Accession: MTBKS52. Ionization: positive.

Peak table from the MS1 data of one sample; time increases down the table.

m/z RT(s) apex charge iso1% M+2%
509.479 1025 1.6e1 - - -
678.673 1026 3.3e1 - - -
663.659 1026 1.8e1 - - -
420.334 1026 1.5e1 - - -
478.446 1026 1.1e1 - - -
742.515 1026 3.3e1 - - -
688.675 1026 2.6e1 - - -
591.555 1026 2.6e1 - - -
560.513 1026 2.1e1 - - -
511.495 1026 1.5e1 - - -
552.551 1027 3.5e1 - - -
548.512 1027 2.3e1 - - -
598.516 1027 1.4e1 - - -
593.462 1027 1.1e1 - - -
551.529 1027 3.2e1 - - -
660.648 1027 2.8e1 - - -
588.548 1027 2.4e1 - - -
561.520 1027 2.0e1 - - -
573.507 1027 1.6e1 - - -
525.530 1027 1.4e1 - - -
630.592 1028 3.5e1 - - -
678.684 1028 2.6e1 - - -
571.485 1028 2.4e1 - - -
103.956 1028 2.3e1 - - -
226.959 1028 1.5e1 - - -
217.112 1028 2.5e1 - - -
522.515 1028 2.3e1 - - -
421.337 1028 1.2e1 - - -
459.352 1028 9.1e0 - - -
574.532 1029 2.9e1 - - -
644.621 1029 2.6e1 - - -
419.325 1029 2.5e1 - - -
637.645 1029 2.3e1 - - -
589.553 1029 2.2e1 - - -
684.663 1029 3.3e1 - - -
672.638 1029 3.2e1 - - -
406.328 1029 1.8e1 1 39 -
315.182 1029 8.1e0 - - -
568.587 1030 3.4e1 - - -
684.198 1030 3.0e1 - - -
642.604 1030 2.8e1 - - -
617.578 1030 2.8e1 - - -
523.491 1030 1.8e1 - - -
585.513 1030 1.6e1 - - -
482.470 1030 1.5e1 - - -
638.649 1030 3.4e1 - - -
619.591 1030 3.4e1 - - -
265.965 1030 2.7e1 - - -
103.960 1030 2.2e1 - - -
599.542 1030 1.8e1 - - -
717.672 1030 1.6e1 - - -
927.261 1030 1.1e1 - - -
441.306 1031 3.7e1 - - -
217.106 1031 2.7e1 - - -
647.630 1031 2.6e1 - - -
757.699 1031 1.4e1 - - -
171.150 1031 1.1e1 - - -
136.019 1031 8.1e0 - - -
524.526 1031 3.3e1 - - -
587.517 1031 2.5e1 - - -
661.642 1031 2.3e1 - - -
545.484 1031 1.4e1 - - -
415.285 1031 8.1e0 - - -
593.580 1032 3.5e1 - - -
158.965 1032 2.0e1 - - -
740.703 1032 1.1e1 - - -
304.986 1032 9.7e0 - - -
602.568 1033 3.5e1 - - -
605.589 1033 3.2e1 - - -
688.673 1033 2.7e1 - - -
577.567 1033 2.5e1 - - -
704.697 1033 2.5e1 - - -
517.457 1033 1.0e1 - - -
662.647 1033 3.2e1 - - -
567.565 1033 2.6e1 - - -
355.286 1033 2.5e1 - - -
699.219 1033 1.6e1 - - -
630.592 1034 3.7e1 - - -
665.658 1034 2.4e1 - - -
443.346 1034 3.4e1 - - -
654.621 1034 3.0e1 - - -
510.499 1034 2.4e1 - - -
598.620 1034 2.1e1 - - -
586.526 1034 2.0e1 - - -
768.711 1034 8.1e0 - - -
601.546 1035 2.9e1 - - -
706.696 1035 2.4e1 - - -
480.471 1035 6.0e0 - - -
581.579 1035 3.1e1 - - -
217.111 1035 2.8e1 - - -
574.547 1035 2.8e1 - - -
331.216 1035 1.5e1 - - -
413.272 1036 3.5e1 - - -
600.531 1036 2.0e1 - - -
645.614 1036 2.3e1 - - -
535.500 1036 2.3e1 - - -
684.617 1036 1.7e1 - - -
481.444 1036 5.1e0 - - -
678.676 1037 3.6e1 - - -
146.982 1037 3.5e1 - - -
553.556 1037 2.2e1 - - -
653.675 1037 1.9e1 - - -
393.305 1037 1.3e1 - - -
444.330 1037 1.1e1 - - -
565.550 1037 3.2e1 - - -
158.965 1037 2.2e1 - - -
111.022 1037 1.2e1 - - -
112.084 1037 9.9e0 - - -
522.508 1038 3.1e1 - - -
698.656 1038 2.0e1 - - -
569.587 1038 1.5e1 - - -
250.181 1038 1.5e1 - - -
385.290 1038 5.1e0 - - -
355.285 1038 3.2e1 - - -
554.575 1038 2.8e1 - - -
391.284 1038 1.8e1 - - -
438.385 1038 1.3e1 - - -
536.524 1039 3.6e1 - - -
339.355 1039 3.2e1 - - -
226.956 1039 2.8e1 - - -
730.715 1039 1.8e1 - - -
656.607 1039 2.5e1 - - -
587.527 1039 2.3e1 - - -
136.020 1039 9.1e0 - - -
664.656 1040 3.2e1 - - -
579.569 1040 3.1e1 - - -
629.579 1040 2.6e1 - - -
696.676 1040 2.2e1 - - -
720.749 1040 1.5e1 - - -
112.089 1040 1.2e1 - - -
400.318 1040 1.2e1 - - -
758.772 1040 1.0e1 - - -
517.441 1040 1.0e1 - - -
675.665 1040 2.7e1 - - -
534.509 1040 2.4e1 - - -
716.706 1040 1.9e1 - - -
607.600 1041 3.1e1 - - -
548.526 1041 3.0e1 - - -
765.563 1041 1.0e1 - - -
157.088 1041 8.1e0 - - -
103.959 1041 2.8e1 - - -
551.532 1041 2.4e1 - - -
112.112 1041 8.9e0 - - -
588.548 1042 3.0e1 - - -
526.538 1042 2.6e1 - - -
617.578 1042 2.4e1 - - -
149.936 1042 9.1e0 - - -
797.672 1042 7.1e0 - - -
536.516 1042 3.6e1 - - -
521.491 1042 2.3e1 - - -
129.993 1042 1.9e1 - - -
404.910 1042 8.1e0 - - -
472.487 1042 6.1e0 - - -
577.538 1043 3.2e1 - - -
600.556 1043 2.4e1 - - -
726.681 1043 1.1e1 - - -
560.523 1043 2.3e1 - - -
573.520 1043 2.0e1 - - -
102.088 1043 1.5e1 - - -
567.569 1044 3.2e1 - - -
593.575 1044 3.0e1 - - -
656.605 1044 2.1e1 - - -
728.662 1044 1.9e1 - - -
707.688 1044 1.4e1 - - -
619.436 1044 1.3e1 - - -
544.478 1044 1.1e1 - - -
229.147 1044 1.6e1 - - -
927.219 1044 6.1e0 - - -
549.516 1045 2.6e1 - - -
649.648 1045 2.4e1 - - -
772.684 1045 1.1e1 - - -
576.420 1045 8.1e0 - - -
688.673 1045 2.7e1 - - -
603.561 1045 2.6e1 - - -
535.505 1045 2.3e1 - - -
491.437 1045 1.0e1 - - -
438.392 1045 8.9e0 - - -
591.557 1046 2.9e1 - - -
489.412 1046 1.0e1 - - -
539.535 1046 3.2e1 - - -
574.531 1046 2.5e1 - - -
659.624 1046 1.9e1 - - -
735.725 1046 8.0e0 - - -
605.571 1047 3.3e1 - - -
589.536 1047 2.4e1 - - -
670.639 1047 2.4e1 - - -
599.531 1047 2.1e1 - - -
509.502 1047 1.3e1 - - -
149.931 1047 1.3e1 - - -
579.561 1047 3.5e1 - - -
595.596 1047 3.0e1 - - -
710.652 1047 2.4e1 - - -
615.566 1047 2.3e1 - - -
558.518 1047 2.0e1 - - -
391.297 1047 1.7e1 - - -
609.594 1048 3.2e1 - - -
506.469 1048 1.4e1 - - -
613.556 1048 1.4e1 - - -
653.580 1048 9.3e0 - - -
354.282 1048 6.1e0 - - -
607.599 1048 3.3e1 - - -
339.348 1048 2.3e1 - - -
406.335 1048 1.3e1 - - -
111.017 1048 1.3e1 - - -
158.968 1049 2.5e1 - - -
686.654 1049 2.4e1 - - -
496.484 1049 1.8e1 - - -
331.217 1049 1.3e1 - - -
466.437 1049 9.1e0 - - -
532.463 1049 2.2e1 - - -
112.090 1049 1.4e1 - - -
676.658 1050 3.1e1 - - -
661.643 1050 2.7e1 - - -
574.541 1050 2.7e1 - - -
690.687 1050 2.2e1 - - -
511.519 1050 1.4e1 - - -
365.902 1050 6.1e0 - - -
602.557 1050 3.3e1 - - -
182.194 1050 3.2e1 - - -
635.620 1050 2.0e1 - - -
545.475 1050 1.9e1 - - -
585.496 1050 1.7e1 - - -
273.172 1051 3.5e1 - - -
593.589 1051 3.4e1 - - -
524.519 1051 2.8e1 - - -
530.442 1051 1.4e1 - - -
550.542 1051 3.1e1 - - -
658.632 1051 2.6e1 - - -
551.533 1051 2.6e1 - - -
522.494 1051 2.1e1 - - -
399.301 1051 1.6e1 - - -
555.469 1051 1.4e1 - - -
492.454 1051 1.1e1 - - -
534.507 1052 2.7e1 - - -
413.271 1052 2.5e1 - - -
571.474 1052 1.8e1 - - -
613.537 1052 1.8e1 - - -
536.519 1052 3.7e1 - - -
610.629 1052 3.6e1 - - -
701.675 1052 1.7e1 - - -
543.477 1052 1.4e1 - - -
470.475 1052 1.2e1 - - -
111.021 1052 1.0e1 - - -
392.302 1052 8.1e0 - - -
616.581 1053 3.1e1 - - -
591.562 1053 2.4e1 - - -
561.518 1053 2.0e1 - - -
182.189 1053 3.6e1 - - -
621.613 1053 2.9e1 - - -
563.539 1053 2.4e1 - - -
157.087 1053 1.1e1 - - -
524.513 1054 2.1e1 - - -
147.936 1054 1.6e1 - - -
495.469 1054 1.3e1 - - -
485.501 1054 6.1e0 - - -
581.574 1055 3.1e1 - - -
443.346 1055 1.9e1 - - -
201.242 1055 1.9e1 - - -
128.145 1055 1.8e1 - - -
541.554 1055 1.6e1 - - -
197.981 1055 1.3e1 - - -
259.150 1055 1.3e1 - - -
518.457 1055 1.2e1 - - -
183.195 1055 9.1e0 - - -
550.542 1056 3.1e1 - - -
615.573 1056 2.2e1 - - -
124.086 1056 1.2e1 - - -
491.431 1056 8.1e0 - - -
554.567 1056 3.2e1 - - -
588.547 1056 3.0e1 - - -
614.549 1056 2.5e1 - - -
673.650 1056 1.6e1 - - -
149.936 1056 9.8e0 - - -
605.585 1057 2.9e1 - - -
734.807 1057 2.6e1 - - -
565.559 1057 2.1e1 - - -
691.678 1057 1.9e1 - - -
560.530 1057 1.7e1 - - -
766.756 1057 1.2e1 - - -
797.664 1057 1.1e1 - - -
663.470 1057 1.0e1 - - -
596.621 1057 3.4e1 - - -
129.992 1057 3.0e1 - - -
538.537 1058 2.8e1 - - -
686.662 1058 2.3e1 - - -
666.825 1058 2.2e1 - - -
548.523 1058 2.2e1 - - -
720.714 1058 2.0e1 - - -
406.340 1058 1.9e1 - - -
339.347 1058 1.4e1 - - -
624.652 1058 3.7e1 - - -
634.878 1058 3.4e1 - - -
644.608 1058 3.0e1 - - -
217.106 1058 2.0e1 - - -
537.913 1058 1.9e1 - - -
533.478 1058 1.2e1 - - -
616.570 1059 2.8e1 - - -
559.504 1059 2.4e1 - - -
452.407 1059 7.1e0 - - -
650.663 1059 3.7e1 - - -
631.596 1059 3.2e1 - - -
647.616 1059 2.5e1 - - -
651.642 1059 2.4e1 - - -
572.520 1059 2.1e1 - - -
147.982 1059 1.3e1 - - -
623.619 1060 3.1e1 - - -
728.707 1060 2.8e1 - - -
688.662 1060 2.6e1 - - -
605.913 1060 1.8e1 - - -
519.469 1060 1.6e1 - - -
469.931 1060 3.1e1 - - -
607.601 1060 2.9e1 - - -
401.943 1060 2.7e1 - - -
772.652 1060 1.5e1 - - -
595.609 1061 2.5e1 - - -
520.485 1061 2.2e1 - - -
530.841 1061 1.6e1 - - -
736.756 1061 1.1e1 - - -
602.563 1061 2.9e1 - - -
536.511 1061 2.6e1 - - -
574.550 1061 2.5e1 - - -
587.519 1062 3.5e1 - - -
603.568 1062 3.3e1 - - -
674.658 1062 3.2e1 - - -
617.586 1062 3.1e1 - - -
577.552 1062 2.9e1 - - -
522.497 1062 2.6e1 - - -
645.591 1062 2.4e1 - - -
766.727 1062 1.7e1 - - -
487.382 1062 1.6e1 - - -
685.645 1062 1.0e1 - - -
901.711 1062 8.1e0 - - -
676.661 1062 3.4e1 - - -
629.579 1062 3.2e1 - - -
621.609 1062 3.1e1 - - -
686.657 1062 2.7e1 - - -
510.513 1062 2.3e1 - - -
215.133 1062 2.0e1 - - -
682.630 1062 1.8e1 - - -
626.600 1063 3.5e1 - - -
551.537 1063 2.6e1 - - -
570.585 1063 2.5e1 - - -
666.695 1063 2.3e1 - - -
870.780 1063 1.3e1 - - -
552.549 1063 3.6e1 - - -
579.563 1063 3.5e1 - - -
631.586 1063 2.6e1 - - -
613.531 1063 2.2e1 - - -
588.543 1064 3.0e1 - - -
599.520 1064 2.3e1 - - -
572.498 1064 2.2e1 - - -
730.702 1064 1.7e1 - - -
576.549 1064 3.5e1 - - -
658.617 1064 2.8e1 - - -
547.511 1064 2.1e1 - - -
102.130 1064 1.5e1 - - -
574.525 1065 2.9e1 - - -
413.282 1065 2.7e1 - - -
569.581 1065 2.7e1 - - -
522.504 1065 2.6e1 - - -
507.470 1065 1.6e1 - - -
549.518 1065 2.6e1 - - -
707.649 1065 1.6e1 - - -
570.606 1065 1.4e1 - - -
603.558 1066 3.5e1 - - -
641.570 1066 2.4e1 - - -
702.693 1066 1.9e1 - - -
695.696 1066 1.5e1 - - -
147.938 1066 1.2e1 - - -
757.730 1066 1.0e1 - - -
607.599 1066 3.5e1 - - -
602.562 1066 3.2e1 - - -
616.576 1067 3.2e1 - - -
339.353 1068 1.5e1 - - -
107.965 1069 3.6e1 - - -
566.724 1069 2.4e1 - - -
403.789 1069 1.7e1 - - -
124.962 1070 2.8e1 - - -
508.717 1070 2.4e1 - - -
487.739 1071 2.1e1 - - -
418.804 1071 1.9e1 - - -
139.468 1072 1.4e1 - - -
458.744 1073 2.3e1 - - -
131.976 1073 1.3e1 - - -
518.742 1073 1.0e1 - - -
125.468 1073 6.1e0 - - -
429.744 1073 2.4e1 - - -
493.715 1073 1.3e1 - - -
255.919 1074 1.8e1 - - -
160.970 1074 1.5e1 - - -
312.815 1074 1.2e1 - - -
125.972 1074 2.0e1 - - -
163.991 1075 1.9e1 - - -
108.962 1075 1.2e1 - - -
300.909 1075 3.1e1 - - -
122.964 1075 1.0e1 - - -
110.521 1076 3.2e1 - - -
109.024 1076 2.0e1 - - -
299.908 1076 3.7e1 - - -
110.522 1076 3.4e1 - - -
